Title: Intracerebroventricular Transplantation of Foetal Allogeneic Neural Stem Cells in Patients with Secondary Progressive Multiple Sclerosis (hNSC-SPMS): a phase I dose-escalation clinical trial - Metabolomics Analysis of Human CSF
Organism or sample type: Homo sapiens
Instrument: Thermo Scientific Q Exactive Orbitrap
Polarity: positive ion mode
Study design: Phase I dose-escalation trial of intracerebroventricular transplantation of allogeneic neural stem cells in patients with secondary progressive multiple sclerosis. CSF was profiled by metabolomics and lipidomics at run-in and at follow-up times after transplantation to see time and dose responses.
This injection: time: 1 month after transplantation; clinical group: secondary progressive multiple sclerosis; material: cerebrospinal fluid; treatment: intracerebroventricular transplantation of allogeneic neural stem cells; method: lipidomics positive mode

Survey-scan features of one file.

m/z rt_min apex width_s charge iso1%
272.0172 0.50 3.1e4 15 - -
429.0669 0.50 2.6e4 8 - -
575.0158 0.52 2.5e5 19 1 27
508.9902 0.52 2.4e5 22 1 13
657.0180 0.52 1.7e5 19 1 32
590.9931 0.52 1.3e5 19 - -
345.9881 0.52 6.0e4 23 - -
617.0051 0.52 4.0e4 14 - -
384.9765 0.52 2.5e4 30 - -
426.9871 0.54 1.9e5 28 1 15
353.0696 0.56 1.3e5 6 - -
360.9582 0.56 5.7e4 35 - -
452.9982 0.58 8.0e4 17 - -
362.9568 0.58 3.8e4 40 - -
271.2262 0.58 2.0e4 9 - -
241.2160 0.58 1.8e4 9 - -
248.0046 0.60 1.0e5 43 - -
183.0115 0.60 5.8e4 44 - -
370.9952 0.60 4.6e4 23 - -
140.0681 0.60 2.3e4 13 - -
228.2322 0.60 2.3e4 39 - -
280.9541 0.60 2.1e4 36 - -
400.1811 0.60 1.9e4 5 - -
635.0228 0.60 1.8e4 9 - -
490.2281 0.60 1.7e4 5 - -
340.0537 0.62 1.1e5 9 - -
222.0050 0.62 7.8e4 51 - -
198.9890 0.62 5.9e4 44 - -
535.0015 0.62 5.1e4 14 - -
416.1276 0.62 2.7e4 9 - -
346.9786 0.62 2.4e4 13 - -
527.9608 0.62 1.9e4 14 - -
288.9919 0.65 1.3e5 32 - -
355.0280 0.65 1.3e5 10 1 26
415.1514 0.65 5.4e4 9 - -
505.1983 0.65 4.7e4 18 - -
442.2277 0.65 2.9e4 10 - -
553.0210 0.65 2.5e4 36 - -
487.2797 0.65 2.2e4 7 - -
375.0940 0.65 2.2e4 13 - -
237.0792 0.65 2.1e4 6 - -
282.2790 0.65 1.8e4 6 - -
263.1338 0.65 1.8e4 9 - -
241.0359 0.67 6.0e4 65 - -
385.1192 0.67 4.7e4 6 - -
331.1880 0.67 3.8e4 10 - -
367.2454 0.67 2.9e4 34 - -
369.2620 0.67 2.6e4 17 - -
358.0666 0.67 2.5e4 9 - -
290.9897 0.67 1.9e4 14 - -
540.1467 0.67 1.6e4 8 - -
265.0529 0.69 2.5e5 6 - -
345.0466 0.69 1.4e5 8 - -
309.2058 0.69 1.3e5 5 - -
339.0424 0.69 8.9e4 10 - -
279.0299 0.69 7.5e4 6 - -
361.0239 0.69 5.6e4 8 - -
367.0285 0.69 4.7e4 8 - -
301.0117 0.69 4.1e4 5 - -
367.0411 0.69 4.1e4 6 - -
287.0346 0.69 3.7e4 8 - -
347.0439 0.69 2.8e4 8 - -
568.9990 0.71 2.5e4 36 - -
612.1648 0.73 2.3e4 39 - -
317.0894 0.75 2.6e5 6 - -
228.0211 0.75 2.5e5 8 - -
283.0475 0.75 2.5e5 6 - -
289.0588 0.75 2.4e5 8 - -
271.0481 0.75 2.0e5 8 - -
397.0831 0.75 1.9e5 6 1 35
249.0575 0.75 1.8e5 8 - -
333.1185 0.75 1.8e5 8 - -
230.0005 0.75 1.7e5 8 - -
266.0692 0.75 1.7e5 8 - -
284.1207 0.75 1.6e5 8 - -
209.0115 0.75 1.5e5 6 - -
329.1263 0.75 1.5e5 8 - -
251.0367 0.75 1.5e5 6 - -
331.1056 0.75 1.4e5 9 - -
230.9806 0.75 1.3e5 6 - -
285.1172 0.75 1.3e5 8 - -
334.1158 0.75 1.3e5 6 - -
230.9981 0.75 1.2e5 6 - -
137.7188 0.75 1.2e5 6 - -
375.0304 0.75 1.1e5 5 - -
302.0573 0.75 1.1e5 8 - -
338.1081 0.75 1.1e5 6 - -
210.9906 0.75 1.0e5 8 - -
265.0891 0.75 8.9e4 6 - -
253.0160 0.75 8.9e4 6 - -
266.0868 0.75 8.3e4 8 - -
359.1188 0.75 8.0e4 5 - -
253.9964 0.75 8.0e4 6 - -
268.9785 0.75 7.8e4 8 - -
419.0647 0.75 7.0e4 5 - -
254.0140 0.75 6.6e4 8 - -
192.9796 0.75 6.5e4 8 - -
288.0786 0.75 6.3e4 6 - -
413.0606 0.75 6.1e4 5 - -
287.0968 0.75 6.0e4 8 - -
284.0293 0.75 5.6e4 5 - -
441.0470 0.75 5.4e4 6 - -
318.0889 0.75 4.3e4 5 - -
419.0779 0.75 3.7e4 5 - -
179.8763 0.75 3.7e4 5 - -
268.0885 0.75 3.6e4 5 - -
357.1395 0.75 3.4e4 5 - -
289.0756 0.75 3.3e4 10 - -
489.0706 0.75 2.8e4 15 - -
208.0398 0.75 2.7e4 6 - -
154.0974 0.75 2.5e4 40 - -
364.9788 0.75 2.5e4 27 - -
221.1173 0.75 2.2e4 11 - -
569.1922 0.75 2.2e4 31 - -
420.3316 0.75 2.1e4 32 - -
206.1751 0.75 1.8e4 36 - -
229.0189 0.77 1.8e5 8 - -
252.0347 0.77 1.2e5 6 - -
286.0992 0.77 7.6e4 9 - -
208.0313 0.77 5.3e4 9 - -
247.0115 0.77 5.1e4 5 - -
270.0679 0.77 4.3e4 8 - -
209.0287 0.77 4.0e4 9 - -
191.0002 0.77 3.9e4 8 - -
234.0068 0.77 2.8e4 6 - -
338.3412 0.77 2.6e4 39 - -
153.1022 0.77 2.0e4 31 - -
486.9956 0.80 4.6e4 36 - -
162.0665 0.80 2.6e4 35 - -
187.1441 0.80 2.3e4 38 - -
204.1166 0.80 2.3e4 26 - -
483.1544 0.80 2.1e4 32 - -
157.0972 0.80 1.9e4 30 - -
397.2007 0.82 2.2e5 6 1 23
446.2532 0.82 1.8e5 8 1 26
295.1174 0.82 1.8e5 6 - -
519.1965 0.82 1.4e5 6 1 28
846.4409 0.82 1.2e5 5 - -
135.0803 0.82 1.1e5 8 - -
488.3001 0.82 1.0e5 8 1 29
516.3322 0.82 7.8e4 6 - -
529.2911 0.82 6.8e4 10 - -
490.2799 0.82 6.5e4 10 - -
504.2960 0.82 6.2e4 8 - -
206.0774 0.82 5.9e4 54 - -
227.1059 0.82 5.6e4 76 - -
431.0039 0.82 4.7e4 35 - -
133.0649 0.82 3.4e4 6 - -
705.2111 0.82 3.1e4 39 - -
440.2028 0.82 2.9e4 6 - -
277.1065 0.82 2.7e4 6 - -
595.0105 0.82 2.1e4 13 - -
543.3061 0.82 1.9e4 9 - -
260.0804 0.82 1.8e4 25 - -
405.9950 0.82 1.7e4 21 - -
142.0349 0.84 2.1e5 66 - -
513.0065 0.84 4.5e4 31 - -
391.0126 0.84 2.5e4 26 - -
762.1786 0.84 2.4e4 35 - -
300.2894 0.84 2.2e4 8 - -
145.1335 0.84 2.2e4 17 - -
528.9833 0.84 2.0e4 26 - -
347.0046 0.84 1.9e4 22 - -
209.1283 0.84 1.8e4 14 - -
156.1020 0.84 1.7e4 21 - -
222.0551 0.86 4.8e4 60 - -
182.0318 0.86 2.6e4 36 - -
206.9889 0.86 1.9e4 31 - -
130.1591 0.86 1.7e4 17 - -
471.0184 0.88 4.0e4 39 - -
202.0560 0.88 3.7e4 38 - -
249.1848 0.88 3.1e4 7 - -
228.1594 0.88 2.9e4 41 - -
155.1179 0.88 1.8e4 17 - -
432.0056 0.88 1.6e4 18 - -
242.0892 0.88 1.4e4 12 - -
404.9930 0.90 6.6e4 55 - -
349.0006 0.90 6.3e4 37 - -
183.0979 0.90 2.6e4 35 - -
183.0615 0.92 1.1e5 69 - -
389.0154 0.92 8.4e4 36 1 38
243.1190 0.92 2.4e4 21 - -
446.9808 0.92 2.2e4 23 - -
353.0696 0.95 5.8e4 9 - -
204.0901 0.95 3.8e4 40 - -
139.9879 0.95 1.7e4 18 - -
169.1336 0.95 1.6e4 16 - -
160.0454 0.97 4.9e4 60 - -
199.0754 0.97 2.1e4 20 - -
442.2282 0.97 2.0e4 14 - -
230.1751 0.97 1.3e4 5 - -
335.1254 0.99 4.3e4 23 - -
301.1409 0.99 4.0e4 18 - -
199.0390 0.99 3.9e4 60 - -
427.0887 0.99 3.1e4 14 - -
597.2004 0.99 2.8e4 39 - -
424.2175 0.99 1.7e4 9 - -
503.1068 0.99 1.5e4 13 - -
305.0748 0.99 1.5e4 9 - -
225.1961 0.99 1.4e4 8 - -
